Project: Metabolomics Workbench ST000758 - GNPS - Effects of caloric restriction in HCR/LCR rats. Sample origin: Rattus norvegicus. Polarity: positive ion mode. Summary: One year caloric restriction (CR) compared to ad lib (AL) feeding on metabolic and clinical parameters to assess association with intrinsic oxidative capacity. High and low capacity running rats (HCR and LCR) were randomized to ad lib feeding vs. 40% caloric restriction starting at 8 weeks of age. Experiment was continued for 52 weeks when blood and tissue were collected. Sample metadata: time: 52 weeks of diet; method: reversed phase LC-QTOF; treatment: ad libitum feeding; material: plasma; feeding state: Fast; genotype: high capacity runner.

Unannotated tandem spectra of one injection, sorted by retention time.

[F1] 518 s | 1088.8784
698.604 1000
369.352 864
1088.871 297
663.564 162
295.225 109
1028.732 72
370.355 34
663.588 30
697.591 30
681.571 24
367.334 24
645.566 24

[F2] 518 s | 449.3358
59.063 1000
449.342 955

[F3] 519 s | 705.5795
705.574 1000
369.350 520
337.236 160
370.353 46
319.224 29
688.570 23
371.358 21
301.217 21
336.223 19
161.132 19
147.116 16
273.260 15
259.240 14
687.569 12

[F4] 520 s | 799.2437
799.246 1000
391.285 950
392.287 638
149.022 300
167.032 109
261.149 91
408.315 83
59.064 80
279.163 75
279.154 65
702.521 55
184.072 48
113.134 45
150.024 42

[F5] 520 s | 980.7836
980.774 1000
603.533 171
927.735 155
945.750 115
963.732 44
663.491 36
601.516 33
807.658 17
962.766 16
307.201 15
463.339 14
339.282 13
602.522 12
977.638 11

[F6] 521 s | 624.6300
624.624 1000
606.622 639
369.351 201
607.563 196
589.547 147
337.280 108
607.528 93
340.360 81
302.299 73
239.161 65
370.353 64
284.300 53
266.289 48
588.603 46

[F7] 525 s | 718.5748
369.351 1000
718.570 690
683.534 216
701.541 178
333.207 159
243.212 37
175.151 29
184.073 24
287.199 23
701.582 23
273.260 23
287.269 22
147.115 22
161.135 21

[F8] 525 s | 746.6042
369.351 1000
746.601 636
711.567 54
343.228 43
161.133 41
361.231 36
259.240 30
395.369 28
686.565 27
147.117 25
243.208 25
370.356 24
175.151 22

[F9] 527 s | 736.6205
369.352 1000
383.367 222
370.356 88
719.579 84
701.600 77
669.559 74
319.224 72
701.571 70
301.216 57
687.561 56
719.524 52
371.361 50
687.584 50
161.132 32

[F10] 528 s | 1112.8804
369.351 1000
722.605 657
1112.871 199
687.571 104
669.561 67
370.355 50
705.576 45
337.235 44
319.223 42
301.216 33
704.569 22

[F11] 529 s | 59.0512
59.065 1000

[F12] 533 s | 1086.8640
369.351 1000
696.589 570
1086.868 329
679.567 294
311.221 183
293.210 120
391.287 38
661.559 22

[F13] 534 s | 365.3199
365.323 1000
173.142 154
137.134 147
93.072 121
288.175 80
81.074 63
149.027 57
330.270 57
133.104 54
88.113 44
147.109 38
149.132 19

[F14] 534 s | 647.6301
612.594 1000
332.319 110
647.626 90
360.349 77
369.351 32
441.288 21

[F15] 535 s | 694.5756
694.582 1000
579.534 843
369.348 601
367.337 130
632.630 127
672.620 112
659.612 102
659.568 94
395.337 83
677.546 47
161.137 46
309.202 42
311.224 41
677.582 40

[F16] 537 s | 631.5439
369.351 1000
631.545 590
263.198 95
367.337 49
161.131 45
259.246 44
293.217 37
189.159 35
135.120 33
264.277 33
257.232 32
287.267 29
273.256 24
149.140 23

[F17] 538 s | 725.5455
725.537 1000
369.351 123
370.355 119
357.202 71
690.581 27
709.548 25
708.593 19
371.356 13
672.569 12
339.256 11
161.132 9
341.212 8
723.253 8
367.334 8

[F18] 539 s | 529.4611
529.454 1000
235.170 249
487.447 192
203.104 154
219.173 148
259.169 124
161.096 118
165.064 66
473.390 56
217.161 47
201.129 46
221.116 43
473.415 42
417.347 39

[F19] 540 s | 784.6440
784.634 1000
693.542 432
184.074 319
663.524 246
663.547 174
749.606 154
369.351 137
675.520 136
724.572 116
311.130 106
702.558 104
724.534 91
255.060 89
511.401 59

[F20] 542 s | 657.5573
369.351 1000
657.560 945
622.573 223
289.217 145
439.387 93
365.324 63
592.372 54
310.048 52
289.176 48
161.132 47
440.376 46
429.377 46
147.117 45
243.218 43

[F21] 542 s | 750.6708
709.380 1000
750.664 852
397.383 663
88.113 228
369.350 118
701.555 52
715.595 51
319.228 31
733.611 27
343.153 22
301.219 21
710.382 20

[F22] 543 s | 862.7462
827.706 1000
862.741 623
549.483 166
573.489 153
571.471 150
261.222 67
599.501 62
844.754 52
802.548 37
845.746 36
809.706 34
545.473 33
243.207 31
761.610 30

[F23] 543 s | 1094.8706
369.351 1000
704.595 470
669.558 421
1094.868 376
391.283 118
301.215 92
367.337 55
1076.917 28
273.255 24
703.535 21

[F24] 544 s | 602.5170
602.516 1000
88.114 276
429.326 51
567.571 44
263.235 10

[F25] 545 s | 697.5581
370.355 1000
369.352 705
311.223 116
293.213 88
680.566 87
312.226 77
294.215 54
147.117 35
161.134 32
679.670 25
662.559 22

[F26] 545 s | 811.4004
811.403 1000
709.378 348
184.074 134
709.549 25
707.538 24
369.353 17
693.371 17
709.416 15
793.565 14
370.354 12
102.131 12
185.079 11
552.498 9
132.137 9

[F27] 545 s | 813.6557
711.378 1000
184.073 913
811.054 108
709.397 96
795.687 95
369.355 65
726.590 45
695.347 44
370.364 41
549.488 40
100.114 36
795.735 36
751.581 35
731.565 34

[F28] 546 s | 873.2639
873.261 1000
184.074 466
786.599 252
855.720 162
786.627 156
613.490 137
855.705 135
856.679 108
856.704 108
855.750 108
370.361 71
268.965 61
59.065 57
195.035 52

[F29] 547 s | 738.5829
703.546 1000
369.352 920
59.062 114
335.205 78
401.322 72
370.353 60
161.134 58
669.567 56
689.592 55
721.581 53
147.118 49
367.337 43
303.230 41
365.322 40

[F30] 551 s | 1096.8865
369.352 1000
671.575 546
706.611 257
1096.888 218
391.284 95
367.335 94
303.233 80
688.602 63

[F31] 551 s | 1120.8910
369.352 1000
730.615 584
695.578 302
1120.887 235
327.233 49
415.217 37
391.296 36
432.239 35
1021.622 24

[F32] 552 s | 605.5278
605.527 1000
369.349 415
569.431 94
587.461 76
237.186 64
317.251 63
383.328 56
303.232 53
587.437 45
551.410 33
175.150 32
121.099 24
281.233 24
493.334 24

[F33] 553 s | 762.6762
762.667 1000
184.073 114
74.099 108
680.622 39
369.348 39
102.129 28
735.485 9
59.063 6

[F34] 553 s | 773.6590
773.655 1000
369.347 173
88.114 136
370.361 71
741.585 50
672.572 48
116.146 40
621.681 34
59.064 25
317.209 25
686.589 24
489.353 20
383.319 18
325.201 17

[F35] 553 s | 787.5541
787.552 1000
359.189 240
341.179 123
184.073 72
369.352 38
377.198 23
769.677 10
185.076 8
784.989 7
102.131 6

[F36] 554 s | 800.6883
800.689 1000
740.627 290
88.115 185
184.072 78
782.648 64
391.284 54
111.093 45
392.287 36
782.545 34
393.288 24
369.357 23
744.451 17
740.597 17
185.073 12

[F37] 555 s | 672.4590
370.356 1000
369.352 798
303.232 90
304.236 71
368.340 63
161.133 58
367.336 49
147.117 49
243.211 36
175.148 34
135.118 34
259.242 23
257.227 22
287.274 22

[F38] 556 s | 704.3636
369.352 1000
687.570 363
319.227 243
640.626 103
383.330 52
301.218 50
360.353 50
370.352 31
161.133 28
669.555 26
365.320 24
147.117 22

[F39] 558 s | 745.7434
745.739 1000
88.114 922
384.374 34
369.349 33
383.365 25
59.063 19

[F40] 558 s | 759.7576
102.129 1000
759.756 868
184.073 334
185.078 58
699.583 31
696.582 27
757.136 23
369.354 20

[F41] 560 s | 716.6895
716.691 1000
59.063 220
369.350 72
699.570 38
381.348 21
319.226 14
397.379 13
370.353 12
609.268 12
699.608 12
371.359 11
383.372 10
385.006 9
175.148 8

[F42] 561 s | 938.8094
903.742 1000
577.518 931
603.534 178
921.750 174
601.519 156
621.487 142
647.504 75
309.221 47
623.505 40
575.502 39
639.495 32
920.770 26
339.289 25
627.530 24

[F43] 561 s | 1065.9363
391.284 1000
640.627 683
1065.937 396
675.666 299
401.193 112
149.023 108
279.159 69
408.312 38
360.352 36
167.033 33
261.151 32
658.639 32
1048.867 30
687.565 30

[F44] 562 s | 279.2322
98.976 1000
158.997 540
149.023 379
159.033 293
201.045 262
219.056 164
177.008 126
279.232 88
177.045 87
116.987 71
219.090 70
237.066 49
205.088 46
67.057 36

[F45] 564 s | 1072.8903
369.350 1000
1072.878 525
647.573 474
367.336 455
682.616 258
665.574 171
391.285 164
664.570 156
370.356 97
295.227 86
296.230 58
681.598 55
663.569 55
279.229 47

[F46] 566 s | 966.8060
931.771 1000
966.806 892
649.517 198
603.535 166
604.535 70
601.517 64
651.531 52
605.537 45
629.548 45
949.780 27
311.237 22

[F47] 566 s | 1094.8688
687.570 1000
369.352 555
319.227 437
1094.873 255
704.595 182
301.216 35

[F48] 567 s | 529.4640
529.456 1000
487.452 164
235.171 152
219.177 73
163.110 48
161.094 47
259.163 40
259.174 27
139.122 20
473.381 18
217.153 12

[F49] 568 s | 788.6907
788.688 1000
102.129 236
603.533 27
184.074 26
515.410 19
489.390 18
491.409 15
369.355 13
771.663 13
601.514 11
60.083 5

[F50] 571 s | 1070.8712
663.569 1000
369.352 575
295.227 386
1070.867 282
680.594 115
277.215 69

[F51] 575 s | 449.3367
59.064 1000

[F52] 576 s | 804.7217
414.269 1000
413.268 935
88.113 557
369.351 511
786.769 219
184.074 132
745.486 98
688.579 95
719.521 93
419.318 86
786.593 84
621.489 79
685.565 71
744.614 62

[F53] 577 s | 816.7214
184.074 1000
185.076 163
102.129 123
519.443 122
799.662 108
758.552 105
799.530 99
799.496 93
369.348 91
758.607 76
517.430 52
756.627 50
86.098 48
623.609 46

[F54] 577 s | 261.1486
98.976 1000
160.001 689
158.993 456
160.035 453
99.977 301
159.032 295
177.003 293
141.010 196
159.015 174
140.002 163
226.180 124
201.022 117
220.109 82
178.012 73

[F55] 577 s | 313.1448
149.022 1000
313.146 575
91.056 498
296.204 388
205.083 180
295.209 91
239.071 82
157.015 50
285.003 45
121.024 44
137.136 31
99.077 26

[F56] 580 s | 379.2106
214.954 1000
258.970 489
149.024 385
318.995 362
379.205 131
274.981 112
319.014 90
256.972 54
255.219 54
250.091 53

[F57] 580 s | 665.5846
383.333 1000
369.351 707
665.583 577
370.354 233
277.219 165
371.356 141
297.243 138
295.226 97
279.232 87
648.538 57
648.667 48
251.240 42
135.117 37
161.131 34

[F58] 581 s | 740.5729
369.353 1000
740.573 467
694.557 93
495.440 27
723.540 27
161.133 25
509.454 23
147.118 20

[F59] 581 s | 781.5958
781.599 1000
746.621 140
764.639 120
722.495 56
624.510 54
59.063 48
369.346 29
370.352 25
745.631 18
88.113 16
537.481 15
764.730 12
763.649 12
568.448 10

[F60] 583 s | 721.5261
685.551 1000
721.522 927
317.209 118
59.063 79
370.353 36
369.352 36
580.539 29
704.597 28
